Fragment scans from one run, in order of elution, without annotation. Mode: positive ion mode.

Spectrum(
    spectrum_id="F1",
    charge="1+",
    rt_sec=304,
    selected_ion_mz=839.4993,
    mass=[309.1880, 518.2947, 519.2992, 573.3386, 601.3297, 627.3846, 632.3726, 633.3783, 645.3978, 646.3964, 712.4341, 811.5003, 812.5107, 839.4985],
    I=[19, 417, 61, 85, 79, 60, 172, 45, 85, 18, 74, 219, 80, 999]
)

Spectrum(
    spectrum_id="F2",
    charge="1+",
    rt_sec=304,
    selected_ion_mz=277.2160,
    mass=[67.0548, 79.0548, 81.0704, 93.0703, 95.0859, 107.0859, 109.1015, 119.0858, 121.1013, 135.1168, 137.0597, 149.1324, 193.0492, 277.2166],
    I=[374, 510, 515, 999, 456, 703, 296, 215, 612, 561, 845, 269, 352, 332]
)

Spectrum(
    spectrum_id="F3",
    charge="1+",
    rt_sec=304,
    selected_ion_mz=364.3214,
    mass=[57.0705, 86.0605, 88.0762, 91.0547, 92.0579, 102.0917, 118.0865, 242.2480, 254.2477, 256.2635, 257.2670, 272.2583, 273.2616, 364.3212],
    I=[28, 23, 77, 999, 38, 55, 62, 121, 33, 533, 64, 362, 33, 295]
)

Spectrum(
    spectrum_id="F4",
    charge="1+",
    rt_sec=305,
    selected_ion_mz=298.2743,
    mass=[55.0551, 56.0502, 67.0549, 69.0705, 79.0548, 81.0704, 83.0859, 91.0547, 93.0702, 95.0858, 97.1015, 109.1015, 250.2523, 280.2637],
    I=[234, 215, 576, 480, 286, 477, 272, 186, 293, 583, 219, 300, 403, 999]
)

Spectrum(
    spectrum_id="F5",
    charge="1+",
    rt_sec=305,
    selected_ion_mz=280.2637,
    mass=[55.0549, 56.0502, 67.0548, 69.0705, 79.0548, 81.0704, 82.0657, 83.0860, 93.0703, 95.0859, 109.1014, 250.2525, 262.2530, 280.2634],
    I=[236, 206, 469, 455, 289, 604, 185, 267, 275, 533, 214, 233, 195, 999]
)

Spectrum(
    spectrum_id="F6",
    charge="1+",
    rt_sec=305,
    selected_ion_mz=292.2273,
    mass=[67.0549, 69.0706, 72.0814, 81.0704, 91.0548, 93.0703, 95.0496, 95.0859, 105.0702, 119.0858, 131.0857, 133.1014, 135.0805, 165.1150],
    I=[805, 543, 905, 749, 723, 492, 620, 555, 458, 999, 873, 559, 545, 448]
)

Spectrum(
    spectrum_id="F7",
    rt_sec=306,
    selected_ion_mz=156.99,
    mass=[72.9377, 74.9381, 78.9976, 92.9485, 97.0080, 106.9923, 110.0716, 113.9641, 114.9661, 115.9643, 116.9730, 125.0026, 133.9746, 156.9907],
    I=[23, 304, 40, 100, 105, 225, 24, 18, 17, 999, 24, 356, 223, 17]
)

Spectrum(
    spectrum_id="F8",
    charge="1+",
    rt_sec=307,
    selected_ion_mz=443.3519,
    mass=[81.0704, 95.0860, 107.0859, 109.1013, 121.1015, 133.1013, 135.1169, 137.1326, 149.1324, 163.1482, 175.1483, 189.1638, 191.1798, 203.1802],
    I=[606, 999, 422, 709, 507, 422, 691, 453, 454, 410, 880, 825, 490, 406]
)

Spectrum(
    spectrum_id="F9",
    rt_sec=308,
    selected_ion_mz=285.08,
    mass=[64.0341, 67.0548, 69.0703, 81.0703, 95.0860, 115.9638, 116.9724, 233.9000, 238.8795, 240.2310, 253.0494, 254.0527, 261.8929],
    I=[117, 16, 14, 10, 15, 13, 59, 95, 68, 10, 999, 133, 11]
)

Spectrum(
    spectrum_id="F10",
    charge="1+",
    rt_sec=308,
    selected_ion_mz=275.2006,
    mass=[67.0549, 81.0704, 91.0546, 93.0702, 95.0859, 105.0702, 107.0860, 119.0857, 131.0857, 133.1012, 145.1010, 147.1167, 159.1166, 275.2003],
    I=[250, 323, 350, 332, 334, 648, 280, 604, 290, 763, 293, 628, 279, 999]
)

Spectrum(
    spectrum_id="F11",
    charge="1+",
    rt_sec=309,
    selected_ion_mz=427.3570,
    mass=[81.0704, 95.0859, 107.0858, 109.1015, 119.0857, 121.1012, 123.1171, 133.1013, 135.1171, 137.1326, 147.1165, 149.1322, 159.1171, 189.1637],
    I=[529, 999, 298, 467, 266, 390, 409, 283, 315, 711, 255, 346, 265, 291]
)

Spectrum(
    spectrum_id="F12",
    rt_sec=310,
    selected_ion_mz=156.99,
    mass=[72.9377, 74.9381, 78.9975, 92.9485, 97.0080, 106.9923, 110.0715, 113.9638, 114.9650, 115.9643, 116.9731, 125.0026, 126.9556, 133.9747],
    I=[20, 289, 41, 98, 103, 223, 22, 19, 15, 999, 21, 353, 18, 225]
)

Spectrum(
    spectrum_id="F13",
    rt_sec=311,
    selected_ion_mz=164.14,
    mass=[55.9351, 63.9101, 72.9376, 81.0704, 90.9480, 99.9484, 100.0246, 107.0859, 113.9638, 121.1015, 131.9742, 133.9535, 140.9724, 164.1432],
    I=[19, 56, 186, 14, 78, 16, 26, 26, 653, 17, 190, 23, 14, 999]
)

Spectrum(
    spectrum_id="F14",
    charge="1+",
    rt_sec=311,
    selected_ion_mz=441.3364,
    mass=[69.0704, 81.0703, 95.0858, 107.0858, 109.1013, 121.1012, 123.1169, 135.1166, 137.1323, 149.1324, 173.1321, 185.1322, 199.1483, 215.1429],
    I=[162, 644, 999, 133, 446, 193, 430, 189, 952, 149, 128, 129, 146, 193]
)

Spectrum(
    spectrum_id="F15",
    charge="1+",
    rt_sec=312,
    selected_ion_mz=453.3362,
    mass=[95.0859, 107.0858, 109.1014, 119.0857, 121.1012, 123.1170, 133.1012, 135.1168, 173.1325, 175.1481, 187.1481, 201.1635, 213.1636, 215.1794],
    I=[734, 924, 666, 651, 999, 513, 796, 539, 512, 753, 543, 626, 533, 810]
)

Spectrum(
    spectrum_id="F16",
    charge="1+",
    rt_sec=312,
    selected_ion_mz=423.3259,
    mass=[81.0703, 95.0858, 107.0857, 109.1014, 119.0857, 121.1012, 123.1168, 133.1011, 135.1168, 147.1167, 161.1322, 173.1324, 187.1480, 377.3205],
    I=[528, 999, 504, 838, 402, 493, 557, 618, 447, 510, 489, 411, 872, 533]
)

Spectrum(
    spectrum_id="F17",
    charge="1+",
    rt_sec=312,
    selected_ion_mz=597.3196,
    mass=[116.9721, 311.0783, 323.0797, 478.2472, 479.2519, 497.2192, 498.2263, 499.2283, 513.2510, 514.2540, 515.2232, 531.2614, 532.2664, 533.2770],
    I=[33, 45, 58, 117, 31, 348, 267, 40, 519, 116, 105, 999, 207, 74]
)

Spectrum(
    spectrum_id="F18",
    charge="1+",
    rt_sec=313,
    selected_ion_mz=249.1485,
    mass=[71.0498, 83.0860, 135.0805, 137.0596, 151.0754, 159.0804, 165.0547, 165.0913, 175.0756, 177.0910, 189.0910, 193.1221, 231.1379, 249.1484],
    I=[156, 63, 59, 67, 95, 44, 212, 45, 42, 164, 64, 53, 47, 999]
)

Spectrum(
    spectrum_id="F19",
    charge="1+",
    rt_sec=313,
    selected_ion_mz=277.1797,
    mass=[69.0705, 79.0548, 81.0704, 93.0703, 95.0859, 107.0858, 109.0650, 111.0443, 121.1013, 135.1168, 137.0597, 138.0631, 161.0961, 193.0497],
    I=[42, 41, 120, 67, 54, 55, 50, 121, 63, 57, 999, 52, 48, 47]
)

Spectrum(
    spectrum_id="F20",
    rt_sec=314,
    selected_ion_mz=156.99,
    mass=[72.9377, 74.9381, 78.9975, 92.9485, 97.0079, 106.9922, 110.0715, 113.9639, 114.9658, 115.9643, 116.9718, 125.0026, 126.9555, 133.9746],
    I=[17, 300, 37, 100, 94, 219, 24, 14, 16, 999, 20, 329, 16, 226]
)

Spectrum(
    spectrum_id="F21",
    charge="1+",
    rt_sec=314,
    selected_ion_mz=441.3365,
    mass=[64.0529, 69.0705, 81.0703, 95.0859, 107.0859, 109.1015, 119.0858, 121.1014, 123.1170, 135.1168, 137.1325, 149.1324, 199.1485, 215.1432],
    I=[172, 144, 648, 999, 131, 452, 133, 168, 388, 152, 919, 156, 138, 194]
)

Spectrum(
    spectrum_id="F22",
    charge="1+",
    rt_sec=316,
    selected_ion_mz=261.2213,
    mass=[67.0549, 79.0548, 81.0704, 93.0703, 95.0859, 107.0859, 109.1015, 121.1014, 133.1013, 135.1169, 149.1325, 163.1481, 243.2106, 261.2213],
    I=[487, 544, 787, 999, 677, 840, 350, 945, 311, 798, 709, 559, 657, 786]
)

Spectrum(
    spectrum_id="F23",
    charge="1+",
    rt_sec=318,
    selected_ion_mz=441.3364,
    mass=[64.0494, 81.0704, 95.0859, 107.0859, 109.1014, 121.1012, 123.1171, 133.1012, 135.1170, 137.1325, 147.1168, 149.1323, 161.1324, 173.1325],
    I=[311, 763, 980, 304, 479, 356, 429, 280, 292, 999, 245, 260, 246, 227]
)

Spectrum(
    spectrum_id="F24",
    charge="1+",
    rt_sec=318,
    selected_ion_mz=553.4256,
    mass=[67.0549, 69.0705, 81.0704, 93.0703, 95.0860, 107.0858, 109.1015, 119.0858, 131.0857, 145.1013, 157.1012, 159.1168, 171.1166, 185.1325],
    I=[602, 464, 865, 452, 999, 501, 474, 580, 507, 626, 518, 527, 490, 478]
)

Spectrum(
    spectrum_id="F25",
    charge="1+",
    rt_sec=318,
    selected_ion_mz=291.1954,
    mass=[57.0342, 67.0548, 79.0547, 81.0704, 85.0653, 91.0547, 93.0703, 95.0860, 105.0702, 119.0858, 131.0853, 133.1014, 145.1012, 217.1950],
    I=[999, 649, 405, 598, 348, 565, 567, 411, 484, 422, 399, 445, 347, 546]
)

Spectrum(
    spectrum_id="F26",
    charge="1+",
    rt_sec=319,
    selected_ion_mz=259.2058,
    mass=[105.0702, 117.0701, 119.0857, 131.0856, 133.1013, 143.0855, 145.1012, 147.1169, 159.1168, 171.1167, 173.1324, 185.1324, 199.1480, 259.2057],
    I=[450, 375, 387, 378, 564, 262, 437, 400, 999, 305, 653, 391, 228, 466]
)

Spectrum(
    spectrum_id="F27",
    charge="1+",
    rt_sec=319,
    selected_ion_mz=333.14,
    mass=[131.0001, 140.9845, 155.0000, 157.0157, 169.0157, 174.9900, 177.0208, 181.0157, 185.0107, 189.0055, 199.0263, 201.0054, 203.0207, 315.1626],
    I=[352, 280, 225, 223, 319, 771, 242, 241, 426, 999, 350, 220, 323, 895]
)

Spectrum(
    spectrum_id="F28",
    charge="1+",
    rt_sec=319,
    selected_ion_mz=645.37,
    mass=[64.0427, 174.9898, 185.0107, 189.0056, 191.0364, 199.0263, 201.0054, 203.0215, 211.0261, 215.0206, 263.0583, 277.0722, 332.1401, 333.1363],
    I=[248, 527, 424, 999, 221, 415, 204, 453, 191, 234, 218, 213, 206, 544]
)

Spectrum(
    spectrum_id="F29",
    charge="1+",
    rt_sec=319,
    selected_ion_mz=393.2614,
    mass=[57.0706, 81.0707, 95.0860, 105.0700, 115.0369, 116.0406, 133.1013, 147.1167, 149.0232, 150.0269, 173.1318, 301.2107, 319.2116, 393.2601],
    I=[20, 14, 41, 13, 999, 14, 18, 15, 138, 57, 15, 52, 49, 410]
)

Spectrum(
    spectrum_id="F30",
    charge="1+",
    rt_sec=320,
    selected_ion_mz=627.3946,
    mass=[169.0153, 174.9902, 185.0106, 189.0055, 199.0255, 203.0214, 241.1108, 315.1631, 316.1658, 333.1738, 334.1772, 351.1843, 352.1894, 356.1895],
    I=[11, 30, 13, 59, 26, 11, 13, 791, 85, 999, 88, 186, 12, 38]
)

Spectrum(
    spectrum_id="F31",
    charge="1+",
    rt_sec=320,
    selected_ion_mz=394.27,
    mass=[81.0704, 95.0859, 98.0968, 107.0856, 109.1013, 115.0369, 116.0401, 133.1012, 147.1168, 182.1540, 301.2137, 311.1173, 319.2118, 394.2669],
    I=[44, 38, 999, 41, 31, 840, 53, 36, 36, 169, 35, 511, 39, 99]
)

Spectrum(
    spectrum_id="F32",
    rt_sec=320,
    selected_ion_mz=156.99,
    mass=[72.9377, 74.9381, 78.9975, 92.9485, 97.0080, 106.9923, 110.0716, 113.9639, 114.9654, 115.9643, 116.9719, 125.0026, 133.9747, 156.9904],
    I=[17, 304, 28, 108, 89, 199, 25, 16, 15, 999, 19, 314, 239, 16]
)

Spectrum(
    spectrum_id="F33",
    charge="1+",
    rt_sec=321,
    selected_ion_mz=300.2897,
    mass=[56.0501, 57.0706, 58.0658, 69.0703, 71.0861, 81.0703, 85.1017, 95.0857, 104.0709, 252.2683, 264.2682, 282.2794, 286.0836, 300.2896],
    I=[25, 142, 330, 20, 109, 22, 64, 18, 538, 24, 26, 66, 56, 999]
)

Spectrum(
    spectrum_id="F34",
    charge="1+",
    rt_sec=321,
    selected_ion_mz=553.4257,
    mass=[67.0550, 69.0705, 81.0704, 95.0859, 107.0860, 109.1014, 119.0856, 133.1014, 145.1014, 157.1013, 159.1170, 171.1168, 185.1321, 553.4252],
    I=[485, 473, 640, 999, 534, 583, 556, 491, 599, 459, 499, 628, 618, 427]
)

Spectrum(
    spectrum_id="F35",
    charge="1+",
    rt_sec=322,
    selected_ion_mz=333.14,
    mass=[130.9999, 140.9843, 155.0000, 157.0157, 169.0159, 174.9899, 177.0209, 185.0105, 189.0055, 191.0361, 199.0262, 201.0054, 203.0209, 315.1624],
    I=[316, 218, 242, 218, 294, 680, 276, 509, 999, 212, 300, 243, 364, 502]
)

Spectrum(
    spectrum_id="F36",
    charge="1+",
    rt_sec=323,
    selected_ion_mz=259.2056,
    mass=[105.0701, 117.0700, 119.0856, 131.0854, 133.1011, 143.0854, 145.1011, 147.1167, 159.1167, 171.1166, 173.1323, 185.1323, 199.1479, 259.2054],
    I=[468, 407, 500, 370, 614, 289, 595, 536, 999, 400, 676, 428, 288, 483]
)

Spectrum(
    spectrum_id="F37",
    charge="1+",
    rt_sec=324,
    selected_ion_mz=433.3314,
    mass=[81.0704, 95.0860, 107.0857, 109.1014, 119.0858, 121.1013, 133.1012, 135.1169, 147.1169, 189.1638, 201.1638, 207.1744, 215.1798, 397.3120],
    I=[238, 396, 279, 246, 409, 338, 280, 381, 399, 999, 290, 392, 430, 239]
)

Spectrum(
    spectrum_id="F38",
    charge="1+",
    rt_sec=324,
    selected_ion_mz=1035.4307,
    mass=[105.0338, 117.0700, 122.0602, 142.0628, 238.1226, 239.1255, 260.1045, 292.0943, 293.0976, 529.2099],
    I=[21, 22, 17, 21, 248, 17, 138, 999, 70, 38]
)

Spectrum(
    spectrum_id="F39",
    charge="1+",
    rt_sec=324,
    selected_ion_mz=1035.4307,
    mass=[105.0338, 117.0702, 122.0603, 142.0628, 238.1226, 239.1261, 260.1045, 261.1078, 292.0943, 293.0976, 529.2101, 530.2141],
    I=[29, 33, 23, 23, 266, 50, 139, 30, 999, 214, 38, 15]
)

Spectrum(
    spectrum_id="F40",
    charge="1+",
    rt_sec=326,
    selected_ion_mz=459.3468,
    mass=[81.0704, 95.0859, 107.0859, 109.1015, 121.1013, 133.1010, 135.1168, 147.1168, 173.1328, 191.1795, 195.1741, 405.3157, 423.3262, 441.3354],
    I=[392, 999, 427, 606, 612, 451, 588, 385, 368, 502, 507, 429, 703, 381]
)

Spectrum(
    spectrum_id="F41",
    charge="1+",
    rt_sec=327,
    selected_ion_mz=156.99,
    mass=[72.9377, 74.9380, 78.9975, 92.9484, 97.0079, 106.9922, 110.0715, 113.9638, 114.9671, 115.9642, 116.9719, 125.0025, 133.9746, 156.9906],
    I=[15, 302, 27, 101, 75, 159, 20, 14, 11, 999, 18, 244, 245, 14]
)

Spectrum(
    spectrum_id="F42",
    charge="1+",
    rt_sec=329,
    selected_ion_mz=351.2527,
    mass=[67.0548, 71.0861, 79.0546, 81.0703, 91.0546, 93.0702, 95.0858, 99.0807, 107.0857, 109.1012, 121.1011, 135.1167, 151.1114, 179.1429],
    I=[440, 999, 375, 584, 278, 678, 412, 573, 400, 290, 314, 397, 336, 646]
)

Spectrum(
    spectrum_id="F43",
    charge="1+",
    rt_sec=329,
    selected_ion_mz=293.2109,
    mass=[57.0341, 67.0548, 79.0547, 81.0703, 93.0702, 95.0858, 105.0701, 107.0856, 109.0649, 119.0856, 121.1012, 131.0856, 133.1011, 219.1741],
    I=[214, 227, 177, 436, 310, 329, 189, 264, 198, 267, 178, 167, 256, 999]
)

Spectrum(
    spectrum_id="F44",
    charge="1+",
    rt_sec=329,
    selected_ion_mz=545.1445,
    mass=[427.0800, 428.0868, 429.0994, 441.0976, 444.0832, 445.0908, 456.0828, 459.1071, 460.1115, 470.0995, 471.1073, 487.1020, 488.1048, 545.1455],
    I=[270, 106, 258, 166, 121, 320, 219, 999, 220, 237, 445, 638, 116, 114]
)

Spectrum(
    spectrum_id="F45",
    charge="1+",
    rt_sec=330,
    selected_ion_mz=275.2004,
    mass=[81.0703, 91.0546, 93.0702, 95.0858, 105.0701, 107.0858, 119.0856, 131.0854, 133.1011, 145.1010, 147.1168, 159.1167, 219.1740, 275.2003],
    I=[460, 477, 301, 347, 846, 269, 925, 291, 999, 294, 708, 262, 521, 924]
)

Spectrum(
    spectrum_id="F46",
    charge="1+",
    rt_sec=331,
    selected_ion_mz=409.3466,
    mass=[81.0704, 93.0701, 95.0858, 107.0857, 109.1014, 121.1012, 133.1009, 135.1167, 139.1116, 149.1324, 177.1634, 187.1479, 189.1636, 215.1791],
    I=[610, 315, 999, 459, 513, 601, 343, 417, 389, 403, 328, 401, 315, 327]
)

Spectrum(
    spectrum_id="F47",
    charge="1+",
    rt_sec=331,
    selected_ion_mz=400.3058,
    mass=[70.0657, 81.0701, 84.0447, 95.0857, 98.0603, 112.0757, 114.0549, 116.0705, 128.0705, 172.0965, 334.2737, 352.2841, 364.2843, 382.2948],
    I=[97, 96, 104, 98, 999, 115, 86, 105, 294, 94, 158, 129, 130, 365]
)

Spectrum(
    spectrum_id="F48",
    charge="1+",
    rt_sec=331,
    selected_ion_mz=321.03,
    mass=[287.0106, 288.0139, 289.0074, 290.0107],
    I=[25, 231, 999, 101]
)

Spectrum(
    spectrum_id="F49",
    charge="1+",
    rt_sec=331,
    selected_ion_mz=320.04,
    mass=[63.8826, 287.0107, 288.0143, 289.0077],
    I=[17, 999, 270, 330]
)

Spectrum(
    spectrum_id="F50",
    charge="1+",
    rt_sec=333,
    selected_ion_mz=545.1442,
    mass=[414.0722, 427.0807, 428.0855, 429.1004, 441.0981, 444.0824, 445.0909, 456.0832, 459.1073, 460.1116, 470.1001, 471.1070, 487.1012, 488.1057],
    I=[93, 294, 101, 182, 165, 139, 313, 192, 999, 260, 216, 423, 537, 100]
)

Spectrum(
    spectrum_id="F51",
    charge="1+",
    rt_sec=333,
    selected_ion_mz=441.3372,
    mass=[85.0652, 95.0860, 107.0857, 109.1014, 121.1012, 133.1010, 135.1168, 145.1009, 147.1166, 159.1169, 161.1322, 187.1479, 324.1604, 360.1348],
    I=[677, 999, 725, 823, 855, 674, 590, 636, 593, 544, 733, 719, 595, 679]
)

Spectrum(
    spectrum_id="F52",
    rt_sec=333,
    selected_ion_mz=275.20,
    mass=[55.0549, 67.0547, 79.0547, 81.0703, 91.0545, 93.0701, 95.0858, 105.0701, 107.0857, 119.0855, 133.1011, 147.1166, 149.0958, 275.2003],
    I=[358, 433, 478, 488, 461, 463, 390, 737, 555, 759, 999, 691, 895, 948]
)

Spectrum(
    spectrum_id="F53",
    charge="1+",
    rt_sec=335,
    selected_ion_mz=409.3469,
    mass=[81.0704, 95.0859, 107.0859, 109.1014, 121.1013, 123.1169, 133.1013, 135.1167, 147.1167, 149.1325, 175.1481, 177.1637, 203.1796, 205.1589],
    I=[522, 999, 699, 733, 825, 411, 471, 543, 383, 427, 483, 630, 573, 513]
)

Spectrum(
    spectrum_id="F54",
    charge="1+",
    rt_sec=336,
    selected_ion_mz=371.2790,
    mass=[57.0341, 57.0705, 67.0548, 69.0704, 71.0861, 81.0703, 83.0860, 95.0859, 97.1015, 107.0857, 109.1013, 121.1012, 135.1167, 149.1323],
    I=[364, 534, 412, 634, 421, 788, 761, 999, 535, 301, 490, 544, 502, 349]
)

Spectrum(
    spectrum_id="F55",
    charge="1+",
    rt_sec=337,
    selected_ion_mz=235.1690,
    mass=[57.0707, 81.0705, 93.0707, 95.0861, 105.0702, 107.0859, 119.0863, 121.1014, 123.0446, 161.1325, 179.1069, 180.1102, 189.1637, 235.1696],
    I=[344, 11, 20, 24, 21, 27, 16, 21, 12, 64, 416, 40, 25, 999]
)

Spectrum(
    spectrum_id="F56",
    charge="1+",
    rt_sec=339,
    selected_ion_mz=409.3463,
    mass=[81.0703, 95.0858, 107.0857, 109.1013, 121.1012, 123.1169, 133.1011, 135.1167, 147.1166, 149.1323, 175.1479, 177.1635, 203.1792, 205.1585],
    I=[556, 999, 690, 752, 818, 455, 505, 586, 446, 550, 461, 669, 568, 444]
)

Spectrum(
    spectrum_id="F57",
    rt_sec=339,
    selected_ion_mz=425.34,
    mass=[69.0706, 81.0705, 95.0861, 107.0860, 109.1016, 119.0859, 121.1016, 123.1171, 135.0444, 135.1171, 189.1640, 205.1226, 213.1640, 215.1797],
    I=[192, 414, 497, 224, 999, 169, 370, 765, 214, 319, 158, 528, 159, 163]
)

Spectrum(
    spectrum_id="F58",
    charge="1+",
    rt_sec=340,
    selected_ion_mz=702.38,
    mass=[185.0426, 259.0789, 277.0904, 347.0955, 421.1314, 539.3204, 540.3237, 541.3259, 702.3768],
    I=[20, 17, 21, 67, 13, 999, 502, 52, 604]
)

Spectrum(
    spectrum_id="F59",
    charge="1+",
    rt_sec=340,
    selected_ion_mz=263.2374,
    mass=[67.0549, 69.0705, 81.0705, 83.0861, 93.0704, 95.0860, 107.0859, 109.1016, 121.1014, 123.1171, 133.1014, 147.1170, 245.2265, 263.2374],
    I=[628, 183, 999, 192, 239, 973, 173, 612, 238, 235, 205, 177, 241, 251]
)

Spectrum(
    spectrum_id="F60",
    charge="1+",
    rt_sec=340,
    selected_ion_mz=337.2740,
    mass=[55.0550, 57.0343, 67.0549, 69.0706, 81.0705, 83.0861, 93.0704, 95.0860, 97.1017, 107.0859, 109.1015, 121.1015, 123.1170, 337.2744],
    I=[267, 315, 606, 549, 980, 402, 218, 999, 255, 201, 640, 189, 309, 157]
)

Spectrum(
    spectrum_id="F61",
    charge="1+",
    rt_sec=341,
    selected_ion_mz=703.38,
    mass=[185.0416, 259.0787, 347.0950, 348.0980, 539.3192, 540.3231, 541.3257, 542.3303, 703.3782],
    I=[23, 12, 45, 28, 272, 999, 331, 29, 476]
)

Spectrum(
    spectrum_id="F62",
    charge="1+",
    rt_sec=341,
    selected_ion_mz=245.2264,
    mass=[67.0548, 81.0704, 93.0703, 95.0860, 107.0858, 109.1015, 119.0857, 121.1014, 133.1013, 147.1168, 161.1325, 163.1482, 175.1482, 245.2264],
    I=[339, 525, 392, 573, 409, 303, 390, 691, 717, 520, 839, 440, 520, 999]
)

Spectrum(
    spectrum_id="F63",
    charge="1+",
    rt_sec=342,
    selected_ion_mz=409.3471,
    mass=[81.0705, 95.0860, 107.0860, 109.1015, 121.1015, 123.1171, 135.1170, 149.1326, 173.1327, 175.1485, 177.1639, 203.1796, 213.1637, 215.1794],
    I=[503, 999, 603, 654, 707, 455, 469, 483, 710, 404, 504, 466, 402, 423]
)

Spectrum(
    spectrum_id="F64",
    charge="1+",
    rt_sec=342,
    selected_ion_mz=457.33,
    mass=[81.0705, 95.0860, 107.0859, 109.1015, 119.0858, 121.1014, 133.1014, 135.1169, 137.1324, 147.1168, 173.1329, 177.1640, 187.1482, 203.1799],
    I=[380, 999, 524, 842, 360, 737, 446, 435, 396, 387, 357, 592, 395, 332]
)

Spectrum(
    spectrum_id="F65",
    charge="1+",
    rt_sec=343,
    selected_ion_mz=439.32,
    mass=[81.0706, 95.0861, 107.0860, 109.1016, 119.0859, 121.1015, 123.1172, 133.1014, 135.1171, 137.1328, 147.1171, 177.1641, 189.1641, 203.1799],
    I=[377, 999, 714, 641, 338, 724, 253, 374, 384, 251, 360, 293, 614, 386]
)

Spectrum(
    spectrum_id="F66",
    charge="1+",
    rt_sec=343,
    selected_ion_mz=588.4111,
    mass=[64.0524, 334.2481, 390.2372, 447.3320, 448.3350, 474.3419, 560.4161, 561.4217, 570.4001, 588.4111],
    I=[18, 7, 6, 48, 9, 13, 126, 26, 6, 999]
)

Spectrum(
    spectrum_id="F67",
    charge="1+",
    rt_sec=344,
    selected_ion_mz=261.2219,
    mass=[67.0550, 79.0549, 81.0706, 93.0705, 95.0862, 107.0861, 121.1017, 131.0860, 133.1016, 135.1172, 145.1016, 149.1328, 243.2112, 261.2221],
    I=[497, 515, 757, 999, 663, 776, 841, 419, 364, 695, 388, 499, 843, 697]
)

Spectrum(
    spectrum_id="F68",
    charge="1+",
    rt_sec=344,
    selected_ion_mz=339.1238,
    mass=[135.0444, 137.0599, 187.0758, 189.0914, 231.0806, 237.0552, 261.0918, 263.1070, 268.0731, 269.0811, 281.0817, 289.0865, 291.1019, 321.1138],
    I=[999, 532, 485, 209, 271, 356, 314, 284, 270, 539, 263, 699, 437, 176]
)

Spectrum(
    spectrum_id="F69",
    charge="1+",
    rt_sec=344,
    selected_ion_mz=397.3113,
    mass=[81.0705, 95.0860, 107.0860, 109.1017, 119.0859, 121.1015, 133.1014, 135.1170, 147.1170, 149.1326, 161.1327, 189.1640, 191.1799, 203.1798],
    I=[173, 314, 177, 203, 194, 330, 267, 251, 670, 158, 999, 149, 218, 181]
)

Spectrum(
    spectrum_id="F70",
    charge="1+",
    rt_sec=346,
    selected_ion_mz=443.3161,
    mass=[57.0706, 67.0549, 69.0705, 81.0704, 83.0861, 95.0860, 107.0857, 109.1015, 121.1013, 123.1170, 135.1168, 137.1325, 149.1326, 217.1227],
    I=[112, 110, 142, 700, 126, 999, 103, 464, 159, 468, 120, 980, 111, 161]
)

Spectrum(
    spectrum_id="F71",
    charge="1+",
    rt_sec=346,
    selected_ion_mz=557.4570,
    mass=[55.0551, 67.0549, 69.0705, 81.0705, 83.0860, 93.0704, 95.0860, 97.1015, 105.0704, 109.1017, 119.0858, 145.1013, 175.1481, 557.4575],
    I=[357, 629, 469, 877, 375, 483, 999, 383, 421, 476, 647, 384, 349, 677]
)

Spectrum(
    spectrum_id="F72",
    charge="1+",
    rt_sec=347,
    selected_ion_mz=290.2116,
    mass=[57.0706, 68.0627, 81.0705, 91.0546, 105.0702, 109.0651, 117.0701, 131.0856, 147.1169, 166.1228, 167.1307, 171.1167, 173.1326, 191.1431],
    I=[698, 180, 481, 264, 293, 178, 311, 999, 385, 193, 278, 208, 221, 278]
)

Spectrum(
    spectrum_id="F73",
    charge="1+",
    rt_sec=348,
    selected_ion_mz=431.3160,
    mass=[95.0859, 107.0859, 109.1015, 119.0857, 121.1015, 133.1012, 135.1170, 147.1169, 161.1326, 163.1119, 177.1274, 195.1381, 205.1588, 231.1746],
    I=[482, 710, 443, 474, 571, 551, 648, 821, 431, 611, 616, 803, 999, 854]
)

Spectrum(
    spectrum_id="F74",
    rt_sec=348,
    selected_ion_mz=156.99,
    mass=[74.9381, 78.9975, 92.9485, 97.0080, 106.9923, 110.0716, 115.9643, 116.9719, 125.0027, 133.9747, 156.9906],
    I=[292, 19, 102, 44, 98, 16, 999, 19, 149, 221, 15]
)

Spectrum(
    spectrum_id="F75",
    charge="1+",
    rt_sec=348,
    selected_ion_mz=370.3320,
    mass=[60.0451, 67.0549, 69.0705, 72.0814, 74.0608, 81.0704, 83.0860, 93.0701, 95.0859, 109.1014, 116.1072, 121.1014, 280.2635, 298.2749],
    I=[999, 93, 79, 65, 58, 135, 56, 59, 131, 81, 467, 62, 169, 70]
)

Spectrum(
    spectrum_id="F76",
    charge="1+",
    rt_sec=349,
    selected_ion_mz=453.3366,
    mass=[81.0704, 95.0859, 107.0858, 109.1015, 119.0858, 121.1015, 123.1169, 133.1013, 137.1325, 163.1481, 175.1485, 187.1480, 189.1638, 201.1640],
    I=[511, 999, 504, 582, 420, 375, 407, 379, 423, 299, 299, 494, 323, 417]
)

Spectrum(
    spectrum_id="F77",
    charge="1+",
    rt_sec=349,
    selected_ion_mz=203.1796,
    mass=[69.0705, 81.0704, 91.0547, 95.0859, 105.0702, 107.0858, 109.1015, 119.0858, 121.1013, 133.1012, 147.1168, 161.1325, 175.1479, 203.1794],
    I=[149, 268, 120, 514, 550, 252, 407, 369, 245, 436, 955, 316, 165, 999]
)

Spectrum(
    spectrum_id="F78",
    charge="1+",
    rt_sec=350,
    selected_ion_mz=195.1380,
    mass=[67.0548, 79.0548, 81.0340, 81.0704, 83.0496, 91.0545, 93.0703, 95.0859, 107.0859, 133.1012, 135.1169, 149.1323, 159.1167, 195.1376],
    I=[495, 286, 317, 999, 240, 249, 694, 514, 273, 267, 582, 224, 220, 247]
)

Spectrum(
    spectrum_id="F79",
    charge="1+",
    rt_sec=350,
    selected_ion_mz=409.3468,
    mass=[81.0704, 95.0859, 107.0858, 109.1014, 121.1013, 133.1012, 147.1167, 149.1325, 163.1481, 175.1481, 177.1637, 189.1637, 203.1794, 205.1586],
    I=[281, 746, 498, 410, 520, 297, 300, 577, 373, 364, 689, 348, 999, 536]
)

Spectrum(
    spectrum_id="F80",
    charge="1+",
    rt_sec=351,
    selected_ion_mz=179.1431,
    mass=[55.0550, 67.0549, 79.0548, 81.0704, 83.0497, 91.0547, 93.0703, 95.0860, 97.0652, 105.0702, 119.0858, 133.1013, 161.1325, 179.1431],
    I=[233, 799, 567, 999, 352, 433, 479, 905, 400, 273, 409, 311, 292, 778]
)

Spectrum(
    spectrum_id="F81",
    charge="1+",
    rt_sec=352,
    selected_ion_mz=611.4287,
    mass=[205.0465, 245.0494, 313.1315, 317.2089, 318.2099, 335.2066, 336.2100, 353.2179, 465.2322, 481.2609, 482.2703, 483.2758, 527.2687, 547.2930],
    I=[29, 22, 33, 999, 90, 557, 99, 144, 24, 80, 22, 73, 36, 42]
)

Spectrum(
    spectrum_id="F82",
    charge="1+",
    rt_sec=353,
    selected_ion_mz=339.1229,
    mass=[135.0441, 137.0597, 173.0595, 187.0753, 231.0802, 237.0546, 261.0908, 263.1063, 268.0725, 269.0806, 281.0812, 289.0858, 291.1011, 321.1122],
    I=[999, 484, 160, 410, 239, 317, 289, 245, 236, 468, 160, 632, 376, 160]
)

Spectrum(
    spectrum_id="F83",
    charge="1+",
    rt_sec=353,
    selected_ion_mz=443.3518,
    mass=[95.0859, 107.0858, 109.1015, 121.1014, 135.1170, 149.1325, 175.1482, 177.1637, 189.1637, 217.1588, 231.1739, 235.1693, 425.3424, 443.3524],
    I=[251, 121, 140, 146, 171, 115, 125, 140, 161, 115, 170, 137, 408, 999]
)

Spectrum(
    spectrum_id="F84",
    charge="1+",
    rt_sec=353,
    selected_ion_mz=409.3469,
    mass=[81.0703, 95.0859, 107.0859, 109.1014, 121.1013, 133.1013, 149.1326, 163.1481, 175.1484, 177.1637, 187.1480, 189.1640, 203.1795, 205.1585],
    I=[409, 999, 770, 600, 584, 441, 539, 440, 477, 591, 464, 469, 984, 501]
)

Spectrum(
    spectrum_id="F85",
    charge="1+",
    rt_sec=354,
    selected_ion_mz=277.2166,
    mass=[67.0549, 69.0705, 79.0548, 81.0704, 83.0861, 93.0704, 95.0860, 107.0859, 119.0858, 121.1015, 133.1014, 135.1170, 149.1326, 277.2164],
    I=[320, 191, 530, 517, 186, 999, 344, 708, 192, 435, 183, 504, 238, 216]
)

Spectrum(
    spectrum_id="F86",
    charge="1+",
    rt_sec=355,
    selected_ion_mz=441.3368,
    mass=[95.0859, 107.0858, 109.1015, 119.0857, 121.1014, 133.1014, 135.1169, 145.1012, 147.1168, 159.1169, 161.1325, 163.1481, 175.1480, 189.1640],
    I=[757, 549, 545, 425, 584, 509, 505, 549, 538, 661, 999, 429, 456, 615]
)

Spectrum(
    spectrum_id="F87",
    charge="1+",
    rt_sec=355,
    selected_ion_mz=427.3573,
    mass=[69.0705, 81.0705, 95.0860, 107.0859, 109.1015, 119.0858, 121.1015, 133.1013, 135.1168, 147.1167, 149.1326, 161.1324, 175.1481, 203.1797],
    I=[372, 559, 999, 486, 833, 445, 627, 406, 569, 398, 409, 499, 534, 385]
)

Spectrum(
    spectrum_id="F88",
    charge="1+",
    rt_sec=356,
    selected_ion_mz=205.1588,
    mass=[69.0705, 95.0859, 107.0859, 113.9639, 119.0857, 121.1013, 133.1013, 135.1169, 145.1012, 163.1117, 175.1481, 177.1635, 187.1481, 205.1587],
    I=[267, 440, 812, 626, 400, 791, 371, 329, 777, 922, 999, 347, 628, 717]
)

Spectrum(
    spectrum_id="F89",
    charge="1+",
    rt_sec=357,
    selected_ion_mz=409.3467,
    mass=[81.0704, 95.0859, 107.0858, 109.1014, 119.0857, 121.1013, 133.1013, 135.1168, 149.1324, 175.1482, 177.1637, 187.1480, 203.1795, 205.1587],
    I=[312, 911, 999, 533, 258, 544, 347, 354, 308, 347, 750, 286, 356, 724]
)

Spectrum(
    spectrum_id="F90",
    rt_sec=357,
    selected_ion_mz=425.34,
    mass=[67.0549, 69.0705, 81.0704, 93.0703, 95.0859, 97.0288, 107.0858, 109.1014, 119.0857, 121.1012, 123.1169, 133.1012, 135.1169, 379.0121],
    I=[686, 305, 982, 375, 999, 601, 435, 637, 318, 473, 364, 387, 338, 361]
)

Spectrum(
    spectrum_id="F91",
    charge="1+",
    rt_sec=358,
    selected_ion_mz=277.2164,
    mass=[67.0549, 69.0705, 79.0547, 81.0340, 81.0704, 93.0703, 95.0495, 95.0859, 105.0702, 107.0858, 109.1015, 133.1012, 151.1117, 277.2162],
    I=[789, 773, 649, 796, 914, 999, 726, 411, 400, 669, 344, 400, 457, 605]
)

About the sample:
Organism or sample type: Euphorbiaceae
MS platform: Q-Exactive Plus
Preparation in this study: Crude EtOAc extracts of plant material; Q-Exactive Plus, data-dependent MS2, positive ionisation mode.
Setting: New Caledonia
Material: plant crude extract
Method: Q-Exactive Plus, ddMS2, positive mode
Extract: ethyl acetate
Data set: New Caledonian Euphorbiaceae part1
Accession: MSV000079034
